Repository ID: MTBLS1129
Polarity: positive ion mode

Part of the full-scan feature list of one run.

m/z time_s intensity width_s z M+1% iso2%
450.761 155 1.5e4 2 2 43 -
526.291 155 1.0e4 3 2 32 -
118.122 155 6.5e3 53 - - -
546.776 155 5.2e3 2 - - -
218.977 155 2.6e3 3 - - -
544.294 155 2.6e3 2 1 49 -
526.295 155 1.2e4 3 - - -
526.042 155 1.1e4 2 2 69 -
546.526 155 4.5e3 2 2 73 -
701.053 155 3.7e3 2 3 89 -
279.092 156 6.5e3 9 - - -
363.163 156 1.9e4 2 - - -
385.143 156 1.4e4 2 1 13 -
246.170 156 1.1e4 2 - - -
719.217 156 3.6e3 2 - - -
627.828 156 2.0e4 2 3 78 -
770.401 156 1.2e4 3 1 64 -
753.393 156 1.1e4 2 - - -
753.191 156 9.6e3 3 - - -
627.661 156 9.1e3 3 - - -
628.329 156 8.8e3 3 - - -
538.571 156 8.4e3 2 - - -
538.712 156 4.7e3 2 - - -
719.074 156 3.3e3 3 - - -
718.933 156 3.3e3 3 - - -
838.581 156 3.1e3 3 3 85 -
760.980 156 3.0e3 2 - - -
941.237 156 2.8e3 2 2 105 -
718.783 156 2.8e3 2 - - -
629.316 156 2.7e3 2 - - -
578.303 156 2.1e4 2 - - -
529.028 156 2.1e4 2 - - -
627.996 156 1.8e4 3 - - -
924.677 156 1.8e4 3 1 9 -
578.179 156 1.6e4 2 2 49 -
661.202 156 1.6e4 2 - - -
924.878 156 1.6e4 2 - - -
924.477 156 1.4e4 2 1 27 -
660.487 156 1.3e4 2 1 31 -
538.282 156 1.0e4 3 - - -
